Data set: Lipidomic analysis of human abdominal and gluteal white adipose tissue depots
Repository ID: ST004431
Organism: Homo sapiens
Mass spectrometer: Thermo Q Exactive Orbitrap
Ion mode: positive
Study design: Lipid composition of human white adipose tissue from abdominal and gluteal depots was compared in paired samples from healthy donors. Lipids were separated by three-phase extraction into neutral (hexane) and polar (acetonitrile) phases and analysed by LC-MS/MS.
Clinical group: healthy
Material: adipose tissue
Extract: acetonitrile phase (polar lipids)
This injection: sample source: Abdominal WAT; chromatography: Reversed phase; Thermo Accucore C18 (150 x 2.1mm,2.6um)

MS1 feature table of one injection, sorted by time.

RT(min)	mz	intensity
1.34	370.3322	2.5e5
1.34	341.2692	1.7e5
1.34	384.2757	1.6e5
1.34	296.2308	1.0e5
1.34	270.2435	8.2e4
1.38	444.3481	6.5e5
1.38	288.2903	4.6e5
1.38	283.2274	4.2e5
1.38	372.1366	3.9e5
1.38	305.2099	1.8e5
1.38	343.1321	1.8e5
1.38	298.2464	1.1e5
1.38	285.2430	7.6e4
1.43	376.3067	3.9e5
1.43	348.2389	3.1e5
1.43	332.2802	2.7e5
1.43	360.3116	2.6e5
1.43	498.3966	2.6e5
1.43	306.2434	2.5e5
1.43	382.3174	2.1e5
1.43	337.2366	1.7e5
1.43	453.3261	1.3e5
1.43	278.2485	1.3e5
1.43	307.2268	1.1e5
1.43	287.2007	8.6e4
1.43	352.3219	8.3e4
1.43	340.2851	8.1e4
1.43	369.2644	5.1e4
1.47	325.1630	4.1e5
1.47	318.2414	1.1e5
1.47	454.3729	7.2e4
1.47	420.8249	5.3e4
1.47	400.3067	5.1e4
1.52	315.1364	5.2e5
1.52	339.2172	2.6e5
1.52	412.3066	2.2e5
1.52	309.2428	1.1e5
1.52	520.3333	5.8e4
1.52	258.2071	4.2e4
1.56	343.1548	3.8e5
1.56	437.3749	3.7e5
1.56	332.2596	1.5e5
1.56	475.3222	1.2e5
1.56	351.2524	1.1e5
1.56	344.3164	6.7e4
1.61	293.1753	2.7e5
1.61	265.2168	2.7e5
1.61	253.2644	2.1e5
1.61	353.2694	2.0e5
1.61	319.2253	1.5e5
1.61	268.1994	1.2e5
1.61	294.2432	9.7e4
1.61	286.2747	9.4e4
1.61	460.3642	9.3e4
1.61	400.3430	5.4e4
1.61	286.9493	4.6e4
1.65	384.3480	2.1e5
1.65	261.2218	6.3e4
1.65	627.5403	4.6e4
1.70	310.2362	5.0e5
1.70	357.1478	3.7e5
1.70	346.3132	2.3e5
1.70	398.3273	1.6e5
1.70	676.2359	1.4e5
1.70	350.8931	1.3e5
1.70	477.0974	1.3e5
1.70	660.4912	1.2e5
1.70	425.1357	1.2e5
1.70	499.0800	7.5e4
1.70	442.1258	6.6e4
1.70	374.2904	5.2e4
1.70	564.3597	5.0e4
1.70	646.3819	3.9e4
1.74	269.2482	2.9e5
1.74	616.4644	1.9e5
1.74	314.3059	9.7e4
1.74	323.2586	7.7e4
1.74	415.1068	6.1e4
1.74	368.3167	5.3e4
1.79	345.2403	6.2e4
1.79	474.3435	4.5e4
1.83	608.3918	5.5e5
1.83	280.2642	4.2e5
1.83	320.2568	3.4e5
1.83	416.2687	2.8e5
1.83	336.3115	2.8e5
1.83	528.4118	2.6e5
1.83	343.3326	2.4e5
1.83	572.4373	1.9e5
1.83	319.2848	1.7e5
1.83	324.2539	1.3e5
1.83	418.8809	9.0e4
1.83	576.4118	7.9e4
1.83	362.3272	5.5e4
1.87	512.4171	6.5e5
1.87	312.2306	6.2e5
1.87	548.3479	6.0e5
1.87	504.3214	5.3e5
1.87	592.3740	5.1e5
1.87	424.3643	4.4e5
1.87	460.2948	4.3e5
1.87	556.4431	3.6e5
1.87	314.3424	2.9e5
1.87	380.3380	2.7e5
1.87	296.2592	1.8e5
1.87	532.3857	1.7e5
1.87	372.3117	1.6e5
1.87	453.3468	1.6e5
1.87	363.3111	1.1e5
1.87	430.8546	8.9e4
1.87	518.3251	7.9e4
1.87	369.3007	7.7e4
1.87	431.8588	5.0e4
1.87	335.2575	4.7e4
1.87	319.8803	4.0e4
1.92	371.3275	6.1e5
1.92	255.2325	3.1e5
1.92	281.1737	2.6e5
1.92	484.3857	2.5e5
1.92	488.3596	1.9e5
1.92	415.3904	1.6e5
1.92	305.2479	9.9e4
1.92	260.1579	8.1e4
1.92	447.8450	4.9e4
1.97	273.1855	5.1e5
1.97	440.3595	2.8e5
1.97	370.2959	2.4e5
1.97	311.2586	1.7e5
1.97	356.3167	1.6e5
1.97	444.3331	1.4e5
1.97	333.2408	7.2e4
1.97	613.5612	3.7e4
2.01	396.3331	2.7e5
2.01	400.3065	6.7e4
2.01	315.2539	3.8e4
2.06	352.3067	2.6e5
2.06	277.2167	2.0e5
2.06	335.2799	1.6e5
2.06	386.3273	9.6e4
2.06	384.3481	5.2e4
2.10	369.1260	4.0e5
2.10	414.1840	2.8e5
2.10	316.3218	1.4e5
2.10	468.3099	1.3e5
2.10	310.2381	6.6e4
2.10	726.6254	4.5e4
2.10	385.8737	4.1e4
2.10	476.3597	4.0e4
2.14	762.4555	4.1e5
2.14	308.2803	3.6e5
2.14	305.2694	3.6e5
2.14	767.4111	2.5e5
2.14	322.2960	2.2e5
2.14	396.2754	1.3e5
2.14	439.1514	1.0e5
2.14	491.1132	9.3e4
2.14	337.2744	7.2e4
2.14	372.1670	6.7e4
2.14	513.0960	6.2e4
2.14	456.1416	5.3e4
2.19	291.2537	6.0e5
2.19	722.5069	3.4e5
2.19	568.3417	1.0e5
2.19	332.2958	9.3e4
2.19	367.2103	6.0e4
2.19	507.1391	5.5e4
2.19	572.4892	5.5e4
2.19	642.5335	4.2e4
2.19	295.8842	3.9e4
2.23	325.3220	5.4e5
2.23	494.3257	3.1e5
2.23	542.4276	8.3e4
2.23	646.4550	5.0e4
2.23	293.1751	4.5e4
2.23	334.2511	4.3e4
2.28	526.2944	1.4e5
2.28	498.4013	9.9e4
2.28	291.2317	7.6e4
2.28	557.4461	5.7e4
2.28	252.2175	4.2e4
2.32	852.5703	2.3e5
2.32	441.3323	1.8e5
2.32	529.3836	1.7e5
2.32	454.3752	1.5e5
2.32	670.5637	4.1e4
2.37	808.5434	3.1e5
2.37	507.3704	2.0e5
2.37	419.3174	1.7e5
2.37	298.2748	9.8e4
2.37	558.9058	6.8e4
2.37	498.8431	4.3e4
2.41	764.5169	4.2e5
2.41	776.5747	3.6e5
2.41	762.4551	3.4e5
2.41	485.3585	2.2e5
2.41	410.3485	2.0e5
2.41	372.3481	1.5e5
2.41	332.2802	1.5e5
2.41	325.2744	1.2e5
2.41	304.8961	8.2e4
